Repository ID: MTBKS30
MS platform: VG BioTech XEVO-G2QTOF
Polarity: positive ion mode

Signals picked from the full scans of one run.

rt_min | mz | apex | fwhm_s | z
1.50 | 423.015 | 1.5e2 | 6 | -
1.50 | 172.014 | 1.4e2 | 16 | -
1.50 | 442.964 | 1.0e2 | 7 | -
1.51 | 87.006 | 1.8e2 | 9 | -
1.53 | 442.980 | 2.6e2 | 10 | -
1.53 | 409.041 | 1.8e2 | 8 | -
1.53 | 242.982 | 1.3e2 | 23 | -
1.54 | 408.030 | 3.4e2 | 11 | -
1.54 | 166.084 | 1.4e2 | 11 | -
1.56 | 332.565 | 1.7e2 | 7 | -
1.56 | 246.951 | 1.4e2 | 6 | -
1.56 | 123.055 | 1.0e2 | 11 | -
1.60 | 289.976 | 1.2e2 | 14 | -
1.60 | 172.059 | 3.3e2 | 5 | -
1.60 | 134.046 | 1.0e2 | 13 | -
1.61 | 202.950 | 2.5e2 | 3 | -
1.61 | 165.053 | 1.6e2 | 7 | -
1.61 | 202.964 | 1.1e2 | 3 | -
1.62 | 212.004 | 1.1e2 | 3 | -
1.63 | 114.057 | 1.7e2 | 6 | -
1.63 | 193.035 | 1.6e2 | 2 | -
1.63 | 130.971 | 1.6e2 | 3 | -
1.63 | 140.009 | 1.2e2 | 3 | -
1.63 | 113.966 | 1.9e2 | 1 | -
1.64 | 263.961 | 3.1e2 | 3 | -
1.64 | 245.944 | 1.2e2 | 3 | -
1.65 | 291.950 | 3.2e2 | 2 | -
1.65 | 148.057 | 2.8e2 | 3 | -
1.66 | 141.962 | 3.4e2 | 3 | -
1.66 | 287.976 | 2.5e2 | 4 | -
1.66 | 182.985 | 2.4e2 | 4 | -
1.66 | 98.984 | 1.1e2 | 4 | -
1.66 | 158.118 | 1.2e2 | 1 | -
1.67 | 437.968 | 2.4e2 | 5 | -
1.67 | 135.943 | 1.4e2 | 3 | -
1.67 | 197.984 | 1.1e2 | 3 | -
1.67 | 131.053 | 1.3e2 | 2 | -
1.68 | 202.953 | 3.3e2 | 5 | -
1.69 | 175.020 | 2.8e2 | 4 | -
1.69 | 143.957 | 1.6e2 | 4 | -
1.69 | 393.991 | 2.7e2 | 1 | -
1.69 | 264.963 | 1.1e2 | 1 | -
1.70 | 201.954 | 3.0e2 | 2 | -
1.70 | 393.974 | 1.9e2 | 3 | -
1.70 | 113.962 | 1.8e2 | 18 | -
1.70 | 142.120 | 1.5e2 | 2 | -
1.70 | 241.149 | 1.2e2 | 1 | -
1.71 | 101.022 | 3.1e2 | 1 | -
1.71 | 84.044 | 1.1e2 | 3 | -
1.71 | 201.962 | 1.5e2 | 4 | -
1.72 | 291.950 | 1.9e2 | 3 | -
1.74 | 166.084 | 1.5e2 | 3 | -
1.75 | 242.063 | 1.7e2 | 7 | -
1.75 | 111.021 | 1.2e2 | 4 | -
1.75 | 277.067 | 3.2e2 | 2 | -
1.75 | 230.986 | 3.2e2 | 4 | -
1.75 | 213.978 | 2.1e2 | 2 | -
1.75 | 73.029 | 1.5e2 | 3 | -
1.75 | 189.037 | 1.2e2 | 5 | -
1.75 | 381.078 | 1.2e2 | 1 | -
1.76 | 241.156 | 3.4e2 | 7 | -
1.76 | 198.149 | 2.4e2 | 6 | -
1.76 | 289.968 | 1.8e2 | 4 | -
1.76 | 113.032 | 1.8e2 | 3 | -
1.76 | 331.005 | 1.2e2 | 2 | -
1.76 | 166.073 | 1.9e2 | 3 | -
1.76 | 229.154 | 1.5e2 | 4 | -
1.76 | 189.956 | 1.4e2 | 4 | -
1.76 | 217.951 | 1.1e2 | 4 | -
1.77 | 123.045 | 1.6e2 | 3 | -
1.77 | 181.093 | 1.4e2 | 1 | -
1.77 | 175.028 | 1.3e2 | 5 | -
1.77 | 289.979 | 1.0e2 | 6 | -
1.77 | 407.999 | 2.1e2 | 4 | -
1.77 | 289.971 | 2.0e2 | 4 | -
1.77 | 166.082 | 1.9e2 | 4 | -
1.77 | 147.043 | 1.5e2 | 2 | -
1.77 | 175.023 | 1.5e2 | 9 | -
1.77 | 169.975 | 1.3e2 | 3 | -
1.77 | 184.986 | 1.1e2 | 2 | -
1.78 | 319.979 | 2.9e2 | 2 | -
1.78 | 171.991 | 1.5e2 | 5 | -
1.79 | 175.085 | 2.6e2 | 3 | -
1.79 | 241.148 | 1.9e2 | 2 | -
1.79 | 183.085 | 1.8e2 | 2 | -
1.79 | 111.014 | 1.5e2 | 2 | -
1.80 | 133.106 | 3.5e2 | 2 | -
1.81 | 247.133 | 1.2e2 | 3 | -
1.81 | 275.565 | 1.2e2 | 2 | -
1.81 | 308.197 | 1.0e2 | 6 | -
1.81 | 393.981 | 1.0e2 | 5 | -
1.82 | 200.165 | 2.6e2 | 3 | -
1.82 | 163.039 | 2.0e2 | 5 | -
1.82 | 335.943 | 1.9e2 | 4 | -
1.82 | 242.985 | 1.6e2 | 5 | -
1.83 | 147.028 | 2.2e2 | 2 | -
1.83 | 111.982 | 1.1e2 | 2 | -
1.83 | 142.123 | 2.8e2 | 4 | -
1.84 | 186.958 | 1.9e2 | 3 | -
1.84 | 184.132 | 1.5e2 | 5 | -
1.84 | 198.153 | 1.9e2 | 2 | -
1.84 | 111.020 | 1.6e2 | 3 | -
1.85 | 176.040 | 2.5e2 | 2 | -
1.85 | 148.061 | 1.7e2 | 3 | -
1.85 | 147.030 | 2.4e2 | 4 | -
1.85 | 156.965 | 1.3e2 | 5 | -
1.86 | 136.060 | 2.7e2 | 2 | -
1.86 | 393.983 | 1.6e2 | 3 | -
1.86 | 147.931 | 1.2e2 | 9 | -
1.87 | 110.019 | 1.2e2 | 8 | -
1.87 | 114.970 | 1.1e2 | 3 | -
1.89 | 128.951 | 3.2e2 | 2 | -
1.89 | 201.169 | 1.5e2 | 5 | -
1.89 | 259.077 | 1.1e2 | 3 | -
1.89 | 237.088 | 1.0e2 | 4 | -
1.90 | 251.141 | 1.9e2 | 3 | -
1.90 | 151.033 | 1.5e2 | 4 | -
1.90 | 113.965 | 1.5e2 | 7 | -
1.90 | 176.033 | 1.2e2 | 4 | -
1.90 | 203.180 | 1.4e2 | 2 | -
1.90 | 157.008 | 1.1e2 | 3 | -
1.90 | 438.174 | 1.0e2 | 5 | -
1.91 | 111.018 | 1.4e2 | 3 | -
1.91 | 284.105 | 2.5e2 | 4 | -
1.91 | 405.092 | 1.4e2 | 4 | -
1.91 | 203.187 | 1.2e2 | 1 | -
1.92 | 269.150 | 3.1e2 | 4 | -
1.92 | 142.122 | 3.1e2 | 5 | -
1.92 | 285.097 | 1.3e2 | 1 | -
1.92 | 456.187 | 1.1e2 | 4 | -
1.92 | 284.098 | 3.4e2 | 4 | -
1.92 | 308.087 | 2.5e2 | 5 | -
1.92 | 169.978 | 1.9e2 | 2 | -
1.92 | 158.001 | 1.3e2 | 2 | -
1.92 | 182.960 | 1.2e2 | 2 | -
1.92 | 156.068 | 1.1e2 | 3 | -
1.92 | 284.094 | 2.7e2 | 3 | -
1.93 | 128.949 | 3.4e2 | 2 | -
1.93 | 169.974 | 1.2e2 | 2 | -
1.93 | 186.957 | 2.5e2 | 2 | -
1.93 | 137.045 | 1.7e2 | 2 | -
1.93 | 140.107 | 1.4e2 | 1 | -
1.93 | 125.061 | 1.4e2 | 5 | -
1.93 | 148.063 | 1.3e2 | 3 | -
1.94 | 241.155 | 1.8e2 | 4 | -
1.94 | 476.124 | 3.2e2 | 3 | -
1.94 | 171.989 | 1.5e2 | 1 | -
1.94 | 201.164 | 1.5e2 | 1 | -
1.94 | 230.992 | 1.2e2 | 1 | -
1.94 | 186.075 | 1.2e2 | 1 | -
1.95 | 120.081 | 1.8e2 | 2 | -
1.95 | 154.992 | 1.6e2 | 1 | -
1.95 | 152.052 | 1.4e2 | 1 | -
1.95 | 163.041 | 1.3e2 | 1 | -
1.95 | 229.156 | 1.2e2 | 2 | -
1.95 | 476.117 | 2.1e2 | 2 | -
1.95 | 148.059 | 2.0e2 | 2 | -
1.95 | 130.050 | 1.8e2 | 2 | -
1.95 | 96.962 | 1.1e2 | 1 | -
1.95 | 291.095 | 1.1e2 | 1 | -
1.96 | 307.084 | 2.2e2 | 1 | -
1.96 | 244.156 | 2.1e2 | 2 | -
1.96 | 264.125 | 1.2e2 | 3 | -
1.96 | 120.077 | 1.2e2 | 2 | -
1.96 | 154.986 | 1.1e2 | 1 | -
1.96 | 146.060 | 1.2e2 | 2 | -
1.96 | 287.980 | 1.0e2 | 2 | -
1.96 | 157.012 | 3.2e2 | 3 | -
1.96 | 151.036 | 1.8e2 | 3 | -
1.96 | 112.017 | 1.4e2 | 1 | -
1.96 | 232.096 | 1.1e2 | 3 | -
1.96 | 182.983 | 3.5e2 | 2 | -
1.96 | 132.103 | 2.4e2 | 1 | -
1.96 | 111.009 | 1.7e2 | 4 | -
1.97 | 204.983 | 1.6e2 | 3 | -
1.97 | 127.041 | 1.5e2 | 1 | -
1.97 | 263.959 | 1.1e2 | 2 | -
1.98 | 335.942 | 1.6e2 | 2 | -
1.98 | 253.126 | 2.0e2 | 1 | -
1.98 | 125.066 | 1.3e2 | 2 | -
1.98 | 237.084 | 1.2e2 | 2 | -
1.98 | 153.127 | 1.2e2 | 3 | -
1.98 | 242.977 | 1.1e2 | 2 | -
1.98 | 116.053 | 1.9e2 | 1 | -
1.98 | 154.968 | 1.3e2 | 2 | -
1.98 | 169.976 | 2.7e2 | 4 | -
1.98 | 186.955 | 2.3e2 | 3 | -
1.99 | 113.963 | 1.1e2 | 1 | -
1.99 | 138.091 | 1.3e2 | 2 | -
1.99 | 157.013 | 2.2e2 | 2 | -
1.99 | 147.031 | 1.8e2 | 2 | -
1.99 | 308.195 | 1.4e2 | 2 | -
1.99 | 146.164 | 1.1e2 | 3 | -
2.00 | 112.018 | 1.1e2 | 2 | -
2.00 | 98.512 | 1.0e2 | 1 | -
2.00 | 147.027 | 3.0e2 | 1 | -
2.00 | 98.984 | 1.7e2 | 1 | -
2.00 | 242.985 | 1.4e2 | 1 | -
2.00 | 308.199 | 1.8e2 | 3 | -
2.00 | 201.954 | 1.4e2 | 3 | -
2.00 | 156.961 | 1.1e2 | 1 | -
2.00 | 477.130 | 1.0e2 | 2 | -
2.01 | 120.080 | 3.0e2 | 3 | -
2.01 | 138.998 | 2.5e2 | 3 | -
2.01 | 230.990 | 1.6e2 | 1 | -
2.01 | 175.086 | 3.3e2 | 3 | -
2.01 | 151.038 | 1.8e2 | 1 | -
2.01 | 184.984 | 1.7e2 | 2 | -
2.02 | 154.989 | 1.6e2 | 2 | -
2.02 | 125.063 | 1.6e2 | 1 | -
2.02 | 96.960 | 1.4e2 | 1 | -
2.02 | 209.091 | 1.3e2 | 1 | -
2.02 | 148.062 | 1.4e2 | 2 | -
2.02 | 159.961 | 1.3e2 | 3 | -
2.02 | 130.048 | 1.2e2 | 1 | -
2.02 | 335.944 | 1.2e2 | 1 | -
2.02 | 605.247 | 1.2e2 | 3 | -
2.03 | 476.120 | 2.9e2 | 5 | -
2.03 | 110.019 | 2.3e2 | 3 | -
2.03 | 291.951 | 1.8e2 | 2 | -
2.04 | 168.099 | 3.3e2 | 4 | -
2.04 | 171.988 | 1.2e2 | 2 | -
2.04 | 306.094 | 1.1e2 | 1 | -
2.05 | 146.162 | 1.4e2 | 3 | -
2.05 | 113.963 | 2.0e2 | 4 | -
2.05 | 127.038 | 1.0e2 | 5 | -
2.06 | 171.992 | 3.1e2 | 6 | -
2.08 | 606.240 | 1.9e2 | 3 | -
2.08 | 145.048 | 1.5e2 | 4 | -
2.08 | 89.505 | 1.3e2 | 4 | -
2.08 | 149.929 | 1.3e2 | 3 | -
2.08 | 158.001 | 1.2e2 | 4 | -
2.08 | 153.127 | 1.2e2 | 3 | -
2.08 | 151.032 | 1.1e2 | 3 | -
2.08 | 233.979 | 1.0e2 | 4 | -
2.09 | 157.011 | 1.6e2 | 3 | -
2.09 | 154.991 | 1.2e2 | 3 | -
2.09 | 310.192 | 1.1e2 | 3 | -
2.09 | 147.929 | 1.0e2 | 1 | -
2.10 | 210.075 | 2.0e2 | 1 | -
2.10 | 606.252 | 1.6e2 | 4 | -
2.10 | 157.014 | 1.9e2 | 2 | -
2.11 | 303.080 | 2.3e2 | 2 | -
2.11 | 182.986 | 1.5e2 | 4 | -
2.11 | 131.071 | 2.0e2 | 1 | -
2.11 | 148.059 | 1.7e2 | 2 | -
2.11 | 120.081 | 1.4e2 | 3 | -
2.11 | 142.125 | 1.1e2 | 2 | -
2.11 | 99.080 | 1.0e2 | 1 | -
2.12 | 141.959 | 2.9e2 | 7 | -
2.12 | 171.994 | 2.3e2 | 1 | -
2.12 | 352.234 | 3.2e2 | 2 | -
2.12 | 130.048 | 2.0e2 | 3 | -
2.12 | 113.058 | 1.5e2 | 2 | -
2.12 | 156.966 | 1.4e2 | 1 | -
2.12 | 476.119 | 1.1e2 | 3 | -
2.13 | 209.042 | 1.8e2 | 3 | -
2.13 | 293.118 | 1.0e2 | 2 | -
2.13 | 607.236 | 1.3e2 | 2 | -
2.14 | 286.144 | 3.5e2 | 1 | -
2.14 | 111.006 | 1.1e2 | 3 | -
2.14 | 181.064 | 3.4e2 | 2 | -
2.14 | 345.138 | 1.1e2 | 2 | -
2.14 | 127.068 | 3.0e2 | 3 | -
2.14 | 356.108 | 1.8e2 | 2 | -
2.14 | 148.060 | 1.8e2 | 1 | -
2.15 | 345.152 | 1.1e2 | 3 | -
2.15 | 467.047 | 2.5e2 | 4 | -
2.15 | 202.948 | 2.5e2 | 2 | -
2.16 | 153.126 | 1.2e2 | 2 | -
2.16 | 156.963 | 1.0e2 | 2 | -
2.17 | 127.071 | 2.4e2 | 3 | -
2.17 | 426.026 | 1.5e2 | 4 | -
2.17 | 142.123 | 1.3e2 | 3 | -
2.17 | 370.247 | 1.2e2 | 3 | -
2.17 | 154.988 | 1.0e2 | 3 | -
2.17 | 186.957 | 2.4e2 | 1 | -
2.18 | 328.202 | 1.5e2 | 2 | -
2.19 | 139.039 | 2.6e2 | 3 | -
2.19 | 371.093 | 2.0e2 | 2 | -
2.19 | 181.048 | 1.7e2 | 3 | -
2.19 | 235.109 | 1.2e2 | 2 | -
2.19 | 157.010 | 1.1e2 | 3 | -
2.19 | 193.068 | 3.1e2 | 7 | -
2.21 | 249.124 | 2.0e2 | 6 | -
2.21 | 182.990 | 1.4e2 | 4 | -
2.21 | 113.963 | 1.3e2 | 4 | -
2.21 | 153.138 | 1.1e2 | 5 | -
2.21 | 186.954 | 2.6e2 | 4 | -
2.21 | 125.064 | 2.1e2 | 4 | -
2.22 | 141.959 | 3.0e2 | 8 | -
2.22 | 232.095 | 1.6e2 | 4 | -
2.22 | 250.133 | 1.6e2 | 4 | -
2.22 | 171.992 | 1.3e2 | 6 | -
2.22 | 181.049 | 1.1e2 | 4 | -
2.25 | 182.983 | 1.9e2 | 11 | -
2.25 | 138.056 | 1.8e2 | 5 | -
2.25 | 427.200 | 1.4e2 | 4 | -
2.25 | 190.956 | 1.3e2 | 3 | -
2.25 | 89.505 | 1.2e2 | 5 | -
2.25 | 123.045 | 1.6e2 | 5 | -
2.26 | 96.961 | 1.4e2 | 6 | -
2.26 | 606.248 | 1.0e2 | 3 | -
2.27 | 209.091 | 3.2e2 | 3 | -
2.27 | 538.190 | 1.8e2 | 3 | -
2.27 | 138.052 | 1.3e2 | 5 | -
2.27 | 147.031 | 1.2e2 | 4 | -
2.27 | 153.131 | 1.1e2 | 2 | -
2.28 | 192.063 | 2.7e2 | 4 | -
2.28 | 103.054 | 2.5e2 | 3 | -
2.28 | 138.092 | 1.7e2 | 3 | -
2.28 | 107.051 | 1.4e2 | 3 | -
2.28 | 154.991 | 1.3e2 | 3 | -
2.29 | 135.065 | 2.7e2 | 5 | -
2.29 | 121.064 | 2.2e2 | 2 | -
2.29 | 190.086 | 1.3e2 | 3 | -
2.29 | 361.138 | 1.6e2 | 2 | -
2.31 | 181.073 | 1.8e2 | 5 | -
2.31 | 163.040 | 1.4e2 | 4 | -
2.31 | 138.088 | 1.1e2 | 5 | -
2.32 | 169.974 | 2.3e2 | 6 | -
2.32 | 199.985 | 1.2e2 | 3 | -
2.32 | 98.983 | 1.0e2 | 3 | -
2.34 | 171.152 | 1.3e2 | 5 | -
2.34 | 186.955 | 3.3e2 | 8 | -
2.34 | 605.247 | 2.2e2 | 1 | -
2.34 | 199.990 | 1.6e2 | 9 | -
2.34 | 210.114 | 1.2e2 | 2 | -
2.34 | 227.103 | 1.2e2 | 1 | -
2.35 | 142.124 | 1.3e2 | 2 | -
2.35 | 171.988 | 1.3e2 | 2 | -
2.35 | 112.017 | 1.7e2 | 4 | -
2.35 | 184.983 | 1.2e2 | 4 | -
2.35 | 157.015 | 1.2e2 | 3 | -
2.36 | 221.091 | 2.1e2 | 2 | -
2.36 | 221.085 | 2.6e2 | 4 | -
2.36 | 158.001 | 1.6e2 | 3 | -
2.36 | 89.508 | 1.3e2 | 6 | -
2.36 | 483.201 | 3.4e2 | 2 | 1
2.36 | 219.135 | 1.0e2 | 1 | -
2.37 | 147.031 | 1.3e2 | 1 | -
2.37 | 139.004 | 2.1e2 | 4 | -
2.38 | 129.018 | 2.7e2 | 8 | -
2.38 | 113.963 | 1.6e2 | 5 | -
2.40 | 373.108 | 3.0e2 | 3 | -
2.40 | 141.961 | 2.2e2 | 5 | -
2.40 | 111.006 | 1.2e2 | 3 | -
2.41 | 154.989 | 1.3e2 | 4 | -
2.41 | 411.067 | 1.1e2 | 4 | -
2.41 | 193.070 | 1.8e2 | 3 | -
2.42 | 184.097 | 2.3e2 | 3 | -
2.42 | 419.126 | 1.9e2 | 5 | -
2.43 | 709.184 | 1.1e2 | 5 | -
2.43 | 467.052 | 1.1e2 | 3 | -
2.44 | 184.988 | 1.8e2 | 3 | -
2.44 | 158.082 | 1.8e2 | 7 | -
2.44 | 195.991 | 1.2e2 | 5 | -
2.44 | 153.053 | 1.1e2 | 4 | -
2.44 | 126.074 | 1.0e2 | 2 | -
2.45 | 163.042 | 3.3e2 | 4 | -
2.45 | 202.110 | 2.4e2 | 1 | -
2.45 | 709.196 | 1.8e2 | 4 | -
2.45 | 153.128 | 1.1e2 | 3 | -
2.45 | 147.933 | 1.0e2 | 4 | -
2.45 | 169.978 | 3.0e2 | 5 | -
2.45 | 371.099 | 1.6e2 | 6 | -
2.45 | 157.048 | 1.6e2 | 3 | -
2.45 | 151.040 | 1.2e2 | 3 | -
2.46 | 112.018 | 2.0e2 | 3 | -
2.47 | 283.160 | 2.3e2 | 2 | -
2.47 | 175.059 | 1.4e2 | 3 | -
2.47 | 111.043 | 1.2e2 | 2 | -
2.48 | 411.070 | 1.3e2 | 2 | -
2.48 | 147.026 | 1.1e2 | 3 | -
2.48 | 606.232 | 1.0e2 | 3 | -
2.49 | 605.250 | 2.1e2 | 2 | -
2.50 | 484.200 | 1.1e2 | 3 | -
2.50 | 110.018 | 1.9e2 | 2 | -
2.50 | 130.047 | 1.2e2 | 4 | -
2.50 | 158.003 | 1.2e2 | 3 | -
2.50 | 361.690 | 1.1e2 | 4 | -
2.51 | 252.139 | 3.2e2 | 3 | -
2.51 | 182.985 | 2.9e2 | 4 | -
2.51 | 139.002 | 1.3e2 | 5 | -
2.52 | 484.208 | 1.6e2 | 3 | -
2.52 | 115.075 | 1.2e2 | 3 | -
2.53 | 154.989 | 1.6e2 | 3 | -
2.53 | 142.126 | 1.3e2 | 5 | -
2.55 | 148.060 | 1.7e2 | 3 | -
2.55 | 954.340 | 1.5e2 | 7 | -
2.56 | 137.058 | 2.0e2 | 2 | -
2.56 | 213.076 | 2.3e2 | 3 | -
2.56 | 195.067 | 1.9e2 | 3 | -
2.56 | 139.075 | 1.2e2 | 1 | -
2.57 | 335.111 | 3.2e2 | 2 | -
2.57 | 177.055 | 3.1e2 | 4 | -
2.57 | 122.098 | 1.5e2 | 4 | -
2.57 | 151.037 | 1.1e2 | 1 | -
2.57 | 342.214 | 3.4e2 | 2 | -
2.57 | 139.039 | 3.2e2 | 2 | -
